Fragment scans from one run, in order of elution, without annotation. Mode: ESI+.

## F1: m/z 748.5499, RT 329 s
+ [<4%] at m/z 301.140, 302.139, 469.320, 470.328, 470.342, 470.368, 607.554, 630.455, 633.569, 671.408, 694.497, 694.535.
++ [4-15%] at m/z 184.073, 563.504.
++++ [>50%] at m/z 748.543.

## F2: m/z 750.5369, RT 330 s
+ [<4%] at m/z 565.515, 624.488, 691.457, 691.516, 707.476, 733.470, 733.487.
++ [4-15%] at m/z 184.072, 567.435, 691.427.
+++ [15-50%] at m/z 330.280.
++++ [>50%] at m/z 750.544.

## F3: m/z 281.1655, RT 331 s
++ [4-15%] at m/z 123.033, 206.086.
+++ [15-50%] at m/z 207.090, 281.165.
++++ [>50%] at m/z 149.023, 150.026, 151.029.

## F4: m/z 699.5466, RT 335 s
+ [<4%] at m/z 146.980, 263.254, 421.387, 489.489, 501.482, 503.504, 518.486, 518.505, 519.478, 519.524, 537.506, 682.449.
++ [4-15%] at m/z 262.251, 516.472, 519.501, 640.466.
+++ [15-50%] at m/z 681.546.
++++ [>50%] at m/z 699.538.

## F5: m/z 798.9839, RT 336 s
++ [4-15%] at m/z 167.033, 184.070, 261.149, 279.158, 392.285, 392.299, 459.251, 614.521, 618.567, 619.578, 739.466, 739.497.
+++ [15-50%] at m/z 149.024, 613.528.
++++ [>50%] at m/z 391.283.

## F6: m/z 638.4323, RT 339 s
++ [4-15%] at m/z 88.113, 335.177, 453.119.
+++ [15-50%] at m/z 509.182, 565.247.
++++ [>50%] at m/z 621.310, 638.430.

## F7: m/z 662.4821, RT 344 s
+ [<4%] at m/z 511.386, 627.441.
++ [4-15%] at m/z 119.086, 438.335, 521.457, 547.474.
++++ [>50%] at m/z 645.452, 662.485.

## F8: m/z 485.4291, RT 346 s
+ [<4%] at m/z 207.125, 256.261, 324.319, 450.432, 468.414, 468.458.
+++ [15-50%] at m/z 59.063.
++++ [>50%] at m/z 485.430.

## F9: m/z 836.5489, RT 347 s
++++ [>50%] at m/z 651.535, 695.503.

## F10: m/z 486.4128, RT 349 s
++ [4-15%] at m/z 57.072, 71.086, 85.102, 99.081, 141.163, 155.175, 169.193, 183.211, 317.281, 335.291, 353.334, 353.354, 451.420.
+++ [15-50%] at m/z 199.094, 253.289, 353.304.
++++ [>50%] at m/z 469.391.

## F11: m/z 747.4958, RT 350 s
+ [<4%] at m/z 564.508.
++ [4-15%] at m/z 186.077, 310.301, 339.296, 340.298, 562.526, 567.551, 575.502, 604.531, 606.541, 729.568.
+++ [15-50%] at m/z 185.073, 308.291, 309.296, 576.507, 621.490, 730.572.
++++ [>50%] at m/z 184.072, 747.493.

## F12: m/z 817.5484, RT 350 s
+ [<4%] at m/z 179.106, 235.169, 280.263, 632.562, 655.596, 800.500.
++ [4-15%] at m/z 163.110, 336.191, 364.187, 554.362, 576.273, 582.359, 619.598, 628.536, 632.332, 637.595, 730.533, 744.464, 772.524, 800.534.
+++ [15-50%] at m/z 184.073, 219.173, 470.226, 526.290, 688.391, 759.564, 799.650.
++++ [>50%] at m/z 817.545.

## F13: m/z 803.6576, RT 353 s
+ [<4%] at m/z 185.077, 221.182, 604.538, 620.478, 623.611, 640.626, 641.621, 688.643, 711.585, 727.583, 730.464, 745.597, 785.669, 786.503, 786.532, 786.576, 801.002, 801.084.
++ [4-15%] at m/z 219.174, 220.177, 413.266, 603.537, 744.475.
+++ [15-50%] at m/z 184.073.
++++ [>50%] at m/z 803.654.

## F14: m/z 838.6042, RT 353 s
++ [4-15%] at m/z 652.537, 697.518.
+++ [15-50%] at m/z 780.553.
++++ [>50%] at m/z 653.549.

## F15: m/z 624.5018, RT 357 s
+ [<4%] at m/z 76.022, 184.067, 184.085, 265.254, 275.205, 277.212, 295.221, 309.248, 314.251, 314.262, 327.257, 340.267, 557.493, 589.471, 589.506, 589.560, 607.467, 607.498, 607.536.
++ [4-15%] at m/z 122.026, 342.249, 360.260, 368.262, 386.271.
++++ [>50%] at m/z 624.499.

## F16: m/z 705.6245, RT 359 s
++ [4-15%] at m/z 124.999, 703.330.
+++ [15-50%] at m/z 186.077, 687.571.
++++ [>50%] at m/z 184.073, 185.075.

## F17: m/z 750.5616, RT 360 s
++ [4-15%] at m/z 624.505.
+++ [15-50%] at m/z 184.073.
++++ [>50%] at m/z 609.488.

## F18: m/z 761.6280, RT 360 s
++ [4-15%] at m/z 185.076, 604.535.
+++ [15-50%] at m/z 576.506, 620.533.
++++ [>50%] at m/z 184.073, 703.575.

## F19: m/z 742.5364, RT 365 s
++ [4-15%] at m/z 532.505, 546.524, 580.530, 599.501, 600.507, 627.535.
+++ [15-50%] at m/z 262.253, 544.508, 562.520.
++++ [>50%] at m/z 601.513, 724.573, 742.544.

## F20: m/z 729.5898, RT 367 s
+ [<4%] at m/z 125.000, 524.478.
++ [4-15%] at m/z 546.457, 670.451, 711.581, 727.255.
++++ [>50%] at m/z 184.073, 729.584.

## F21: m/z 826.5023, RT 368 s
+ [<4%] at m/z 457.180, 459.232, 628.583, 641.601, 678.463, 739.495.
++ [4-15%] at m/z 184.075, 280.260, 282.280, 341.304, 628.614, 641.507, 706.532, 707.566, 728.510, 728.543, 744.486, 808.688.
+++ [15-50%] at m/z 457.208, 627.537, 646.608, 664.617, 708.547, 739.455, 768.549, 808.654.
++++ [>50%] at m/z 641.551, 826.497.

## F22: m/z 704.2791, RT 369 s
++ [4-15%] at m/z 185.076, 282.279, 686.569.
++++ [>50%] at m/z 184.073.

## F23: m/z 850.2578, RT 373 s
++ [4-15%] at m/z 281.051, 341.014, 429.087, 445.126, 551.512, 590.553, 651.532, 733.554, 815.212, 815.249.
+++ [15-50%] at m/z 184.072, 355.069, 371.100, 763.458.
++++ [>50%] at m/z 665.544, 732.550, 850.246.

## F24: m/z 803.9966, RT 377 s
++ [4-15%] at m/z 125.001, 413.263, 520.292, 587.526, 617.547, 621.513, 623.588, 623.608, 624.507, 641.634, 662.511, 688.635, 689.644, 745.446, 785.587, 786.594.
+++ [15-50%] at m/z 603.533, 604.528, 604.552, 605.564, 621.482, 782.580, 783.560, 783.588, 784.576, 785.631.
++++ [>50%] at m/z 184.072, 618.555.

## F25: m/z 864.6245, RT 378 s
++ [4-15%] at m/z 184.072.
+++ [15-50%] at m/z 679.566.
++++ [>50%] at m/z 806.569.

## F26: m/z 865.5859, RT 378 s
++ [4-15%] at m/z 184.073, 605.547, 806.570.
+++ [15-50%] at m/z 680.569.
++++ [>50%] at m/z 807.572.

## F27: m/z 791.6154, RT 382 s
++ [4-15%] at m/z 733.555.
+++ [15-50%] at m/z 605.549, 650.521.
++++ [>50%] at m/z 606.552.

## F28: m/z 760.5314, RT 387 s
++ [4-15%] at m/z 385.274, 758.149.
+++ [15-50%] at m/z 185.076, 186.078.
++++ [>50%] at m/z 184.073.

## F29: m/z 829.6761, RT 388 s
+ [<4%] at m/z 546.238, 547.263, 601.510, 631.621, 644.567, 646.474, 646.500, 648.649, 649.627, 649.651, 666.641, 667.644, 742.471, 742.506, 769.472, 770.485, 786.445, 811.675, 811.699, 827.038.
+++ [15-50%] at m/z 184.074.
++++ [>50%] at m/z 829.677.

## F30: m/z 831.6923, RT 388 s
+ [<4%] at m/z 146.983, 626.527, 633.632, 647.498, 650.644, 651.657, 669.661, 758.573, 771.498, 813.679, 828.916, 829.038.
+++ [15-50%] at m/z 184.073, 648.503, 772.497.
++++ [>50%] at m/z 831.693.

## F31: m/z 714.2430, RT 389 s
++ [4-15%] at m/z 250.252, 516.513, 552.531.
+++ [15-50%] at m/z 264.268, 534.521.
++++ [>50%] at m/z 696.576.

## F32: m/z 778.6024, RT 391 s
++ [4-15%] at m/z 262.252, 579.532, 580.551, 593.542, 605.552.
+++ [15-50%] at m/z 598.554, 760.606.
++++ [>50%] at m/z 184.072, 637.515, 720.554.

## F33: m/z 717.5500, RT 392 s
++ [4-15%] at m/z 575.502.
+++ [15-50%] at m/z 184.073.
++++ [>50%] at m/z 576.506.

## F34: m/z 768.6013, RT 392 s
++ [4-15%] at m/z 339.290, 340.294, 341.296, 625.519.
+++ [15-50%] at m/z 626.522.
++++ [>50%] at m/z 627.524.

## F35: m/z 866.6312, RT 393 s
++ [4-15%] at m/z 184.074, 725.551.
++++ [>50%] at m/z 681.582, 808.585.

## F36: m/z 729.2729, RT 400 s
++ [4-15%] at m/z 252.267, 282.271, 282.286, 313.265, 339.297, 340.287, 530.530, 547.542, 566.558, 567.575.
+++ [15-50%] at m/z 184.073, 264.269, 265.273, 531.539, 548.539, 567.545.
++++ [>50%] at m/z 549.547, 710.593, 711.596.

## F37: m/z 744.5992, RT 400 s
++ [4-15%] at m/z 534.521, 548.538, 582.544.
+++ [15-50%] at m/z 264.268, 546.523, 564.535, 603.527.
++++ [>50%] at m/z 726.588, 744.591.

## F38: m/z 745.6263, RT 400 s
++ [4-15%] at m/z 184.073, 264.268, 265.270, 535.527, 546.520, 564.534, 604.531.
+++ [15-50%] at m/z 547.526, 565.537.
++++ [>50%] at m/z 727.590.

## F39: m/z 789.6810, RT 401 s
++ [4-15%] at m/z 603.533.
+++ [15-50%] at m/z 184.072.
++++ [>50%] at m/z 604.537, 731.605.

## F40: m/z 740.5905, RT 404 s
++ [4-15%] at m/z 262.253, 313.273, 535.506, 542.529, 551.502, 557.494, 578.552, 625.516.
+++ [15-50%] at m/z 560.539.
++++ [>50%] at m/z 599.502, 681.484, 722.593.

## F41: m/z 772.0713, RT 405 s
++ [4-15%] at m/z 262.252, 263.256, 311.256, 339.289, 561.539, 572.537, 574.549, 590.551, 592.559, 599.497, 600.502, 723.493, 755.571.
+++ [15-50%] at m/z 313.274, 337.272, 573.543, 591.554, 593.517, 754.609, 772.075.
++++ [>50%] at m/z 184.072, 575.501, 753.603, 760.583, 761.586.

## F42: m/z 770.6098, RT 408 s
++ [4-15%] at m/z 184.073, 262.252, 560.539, 629.545, 761.589, 762.594.
+++ [15-50%] at m/z 572.537, 590.550.
++++ [>50%] at m/z 752.604, 770.606.

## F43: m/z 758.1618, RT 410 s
++ [4-15%] at m/z 185.074.
++++ [>50%] at m/z 184.073.

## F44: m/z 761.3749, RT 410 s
++ [4-15%] at m/z 86.097, 125.000, 184.961, 759.161.
+++ [15-50%] at m/z 185.075.
++++ [>50%] at m/z 184.072.

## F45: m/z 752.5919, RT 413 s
++ [4-15%] at m/z 203.180, 485.289, 486.292, 572.542, 590.552, 609.524, 610.532, 734.544.
+++ [15-50%] at m/z 361.274, 363.280, 390.276, 392.284.
++++ [>50%] at m/z 362.278, 391.280, 611.536.

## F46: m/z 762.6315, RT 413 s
++ [4-15%] at m/z 125.000, 760.164.
+++ [15-50%] at m/z 186.078.
++++ [>50%] at m/z 184.073, 185.076.

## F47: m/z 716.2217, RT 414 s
++ [4-15%] at m/z 325.276, 339.295, 341.295, 573.670, 577.522, 577.548.
+++ [15-50%] at m/z 184.074, 577.503, 601.517.
++++ [>50%] at m/z 575.495.

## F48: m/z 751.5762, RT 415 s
++ [4-15%] at m/z 203.178, 387.292, 388.293, 484.283, 485.288, 609.525, 733.534, 749.157.
++++ [>50%] at m/z 361.274, 362.278, 390.278, 391.281, 610.527.

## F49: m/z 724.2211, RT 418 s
++ [4-15%] at m/z 269.225, 279.267, 337.275, 339.306, 364.274, 390.269, 581.535, 583.496.
+++ [15-50%] at m/z 339.292, 364.259, 583.519, 718.558.
++++ [>50%] at m/z 361.275, 577.518.

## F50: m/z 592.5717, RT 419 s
++ [4-15%] at m/z 250.256, 280.262, 556.544.
+++ [15-50%] at m/z 262.253, 592.571.
++++ [>50%] at m/z 574.556.

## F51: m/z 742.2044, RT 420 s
++ [4-15%] at m/z 184.069, 252.267, 341.312, 586.545, 599.633, 627.489, 725.469.
+++ [15-50%] at m/z 184.083, 264.268, 278.284, 601.555, 603.543, 725.518.
++++ [>50%] at m/z 562.560, 601.519, 627.525, 724.608.

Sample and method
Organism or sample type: Mus musculus
Material: sciatic nerve
Time: 24 weeks of age
Treatment: high-fat diet, diet reversed to control
Strain: C57BL/6
Study: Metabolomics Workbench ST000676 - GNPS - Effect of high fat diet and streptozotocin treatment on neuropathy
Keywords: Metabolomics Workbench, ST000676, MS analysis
